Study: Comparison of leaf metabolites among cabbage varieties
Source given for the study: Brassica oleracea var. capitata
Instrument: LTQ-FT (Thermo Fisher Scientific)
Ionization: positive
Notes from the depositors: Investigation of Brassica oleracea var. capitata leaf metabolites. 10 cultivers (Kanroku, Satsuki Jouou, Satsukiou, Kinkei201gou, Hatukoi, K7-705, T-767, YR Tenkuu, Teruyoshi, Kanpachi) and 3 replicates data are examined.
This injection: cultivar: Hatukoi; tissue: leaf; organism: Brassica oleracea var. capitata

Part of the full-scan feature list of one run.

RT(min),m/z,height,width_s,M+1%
33.57,382.029,2.7e4,79,-
33.60,249.206,1.6e4,16,-
33.63,266.232,4.7e4,74,-
33.63,1104.704,1.1e4,58,-
33.63,540.604,1.1e4,14,-
33.66,142.097,8.2e3,21,-
33.70,812.419,1.3e4,46,-
33.70,1119.766,1.3e4,33,-
33.70,852.561,1.1e4,41,-
33.70,657.264,1.0e4,27,-
33.70,552.354,9.4e3,10,-
33.73,381.035,3.2e4,15,-
33.76,495.114,1.9e4,76,-
33.76,223.499,8.7e3,25,-
33.76,611.212,8.1e3,21,-
33.79,819.414,8.2e3,19,-
33.86,316.278,1.7e4,8,-
33.86,844.457,9.8e3,85,-
33.86,469.347,9.0e3,12,-
33.86,726.389,8.8e3,27,-
33.86,1124.722,8.5e3,25,-
33.89,308.000,1.7e4,29,-
33.89,611.277,7.9e3,17,-
33.92,609.291,4.9e4,1035,-
33.92,381.035,3.5e4,17,-
33.92,315.093,1.3e4,8,-
33.92,142.097,1.1e4,13,-
33.92,235.186,8.4e3,35,-
33.99,376.042,5.1e4,54,-
34.02,315.093,1.7e4,14,-
34.02,1118.795,7.6e3,31,-
34.05,470.357,3.5e4,172,-
34.08,266.232,4.4e4,71,-
34.08,693.448,9.8e3,29,-
34.12,726.376,1.3e4,37,-
34.12,664.490,1.1e4,43,-
34.15,726.325,2.0e4,60,45
34.15,224.185,1.7e4,16,-
34.15,493.117,1.3e4,37,-
34.15,608.267,1.2e4,72,-
34.15,834.406,1.1e4,14,-
34.18,727.363,5.6e4,227,23
34.18,377.046,9.3e3,35,-
34.18,223.496,8.7e3,16,-
34.24,379.029,1.4e4,35,-
34.28,376.042,5.1e4,16,-
34.28,1119.648,1.8e4,281,-
34.34,811.903,1.6e4,23,-
34.34,241.074,1.1e4,16,-
34.34,852.561,1.1e4,35,-
34.34,709.447,1.1e4,35,-
34.37,249.206,1.8e4,21,-
34.41,1123.718,1.2e4,103,-
34.41,626.279,1.1e4,56,-
34.44,812.419,1.0e4,41,-
34.44,469.347,7.8e3,12,-
34.47,1147.758,1.1e4,37,-
34.47,1119.764,9.3e3,16,-
34.47,1101.766,8.3e3,48,-
34.50,1102.618,1.2e4,56,-
34.54,541.281,2.9e4,25,-
34.54,810.955,9.1e3,70,-
34.54,607.240,8.5e3,21,-
34.57,835.518,8.4e3,41,-
34.60,926.468,2.8e4,8,-
34.60,640.285,8.0e3,31,-
34.63,376.043,4.9e4,12,-
34.63,315.093,1.7e4,35,-
34.63,249.206,1.6e4,27,-
34.66,381.035,3.6e4,43,-
34.66,382.029,2.3e4,27,-
34.66,545.944,1.3e4,10,-
34.66,142.097,9.3e3,33,-
34.73,493.117,9.9e3,10,-
34.76,540.927,1.0e4,27,-
34.79,625.275,2.7e4,397,-
34.79,811.401,2.2e4,19,-
34.79,657.266,9.2e3,12,-
34.83,382.029,2.3e4,14,-
34.83,224.185,1.4e4,37,-
34.86,228.196,3.5e4,14,-
34.86,315.093,1.4e4,10,-
34.86,610.305,1.3e4,85,-
34.86,729.526,1.1e4,29,-
34.86,834.405,1.0e4,12,-
34.86,711.483,1.0e4,14,-
34.89,376.042,5.3e4,97,-
34.92,850.526,1.0e4,33,-
34.92,540.604,8.0e3,12,-
34.96,381.035,3.6e4,11,-
34.96,1102.616,1.2e4,11,-
34.96,834.476,7.7e3,46,-
35.02,1101.736,1.3e4,25,-
35.02,223.494,1.2e4,25,-
35.02,609.236,9.2e3,75,-
35.02,611.274,8.1e3,15,-
35.08,382.029,2.5e4,11,-
35.08,811.401,2.5e4,23,-
35.08,318.298,2.2e4,9,-
35.08,308.000,2.1e4,85,-
35.08,318.293,1.7e4,7,-
35.08,235.186,8.9e3,44,-
35.11,1119.766,9.2e3,23,-
35.11,469.339,9.2e3,40,-
35.11,324.207,8.2e3,27,-
35.14,249.206,1.6e4,11,-
35.14,812.419,1.5e4,25,-
35.14,697.480,1.0e4,33,-
35.14,142.097,1.0e4,48,-
35.18,545.943,1.4e4,19,-
35.21,378.040,5.5e4,19,11
35.21,315.093,1.8e4,56,-
35.21,811.877,7.9e3,58,-
35.24,249.206,1.4e4,14,-
35.24,241.074,1.3e4,33,-
35.27,551.853,2.1e4,139,-
35.27,1121.731,1.8e4,238,-
35.27,758.569,8.4e3,12,-
35.31,308.000,1.6e4,8,-
35.31,608.268,8.4e3,17,-
35.34,726.377,7.7e3,16,-
35.37,541.281,3.0e4,23,-
35.37,728.365,1.1e4,25,-
35.40,551.351,3.3e4,25,-
35.43,224.185,1.4e4,42,-
35.43,223.490,9.5e3,29,-
35.43,709.467,8.9e3,25,-
35.50,541.281,3.0e4,41,-
35.50,703.509,1.1e4,21,-
35.53,1101.736,9.4e3,16,-
35.56,812.418,1.1e4,23,-
35.60,381.035,3.5e4,19,-
35.60,699.496,1.1e4,35,-
35.60,235.173,9.8e3,130,-
35.60,819.415,7.8e3,31,-
35.60,249.197,7.6e3,21,-
35.63,1104.705,1.2e4,50,-
35.66,198.185,1.3e4,60,-
35.73,249.206,1.9e4,14,-
35.73,833.500,1.5e4,39,-
35.73,223.493,1.1e4,21,-
35.73,811.903,9.6e3,31,-
35.73,463.130,8.1e3,21,-
35.76,727.510,1.9e4,88,-
35.76,309.997,1.8e4,64,-
35.79,1132.738,2.7e4,131,-
35.79,308.000,1.7e4,23,-
35.79,573.487,1.5e4,66,-
35.79,758.570,1.2e4,33,-
35.79,811.440,9.6e3,21,-
35.79,469.339,8.3e3,39,-
35.82,379.043,1.2e4,25,-
35.82,729.526,1.1e4,77,-
35.82,608.267,1.1e4,21,-
35.86,382.029,2.6e4,39,-
35.86,380.037,2.0e4,14,-
35.86,376.287,9.1e3,41,-
35.86,811.879,8.0e3,19,-
35.89,545.943,1.2e4,37,-
35.89,1119.766,1.1e4,42,49
35.89,267.236,9.9e3,23,-
35.92,493.117,1.4e4,21,-
35.92,728.366,1.3e4,12,-
35.92,844.456,9.8e3,21,-
35.92,810.955,8.7e3,60,-
35.92,711.481,7.6e3,10,-
35.95,677.374,5.4e4,12,43
35.98,612.289,1.2e4,39,-
35.98,1101.765,9.2e3,48,-
36.02,381.035,3.4e4,14,-
36.02,249.206,2.0e4,14,-
36.02,376.021,7.7e3,21,-
36.05,495.114,1.8e4,79,-
36.05,308.000,1.7e4,19,-
36.05,703.510,1.2e4,12,-
36.05,540.938,9.6e3,19,-
36.08,1133.742,1.9e4,46,-
36.08,745.501,1.6e4,79,-
36.08,1119.651,1.2e4,38,-
36.08,726.390,7.7e3,23,-
36.11,664.491,1.5e4,56,-
36.11,224.186,1.4e4,39,-
36.15,381.035,3.4e4,14,-
36.15,811.902,1.2e4,17,-
36.15,1124.722,9.5e3,33,-
36.15,391.284,7.8e3,21,-
36.18,833.473,1.1e4,118,-
36.18,626.279,1.1e4,16,-
36.18,1134.748,1.0e4,17,-
36.21,836.537,1.9e4,38,-
36.21,309.997,1.9e4,25,-
36.21,1126.687,1.6e4,38,-
36.21,834.407,8.7e3,16,-
36.24,378.040,5.4e4,14,-
36.24,1118.764,1.5e4,231,-
36.24,671.464,1.4e4,79,-
36.24,709.496,8.6e3,10,-
36.24,811.881,7.6e3,15,-
36.28,449.266,1.6e4,28,-
36.31,249.206,3.6e4,17,-
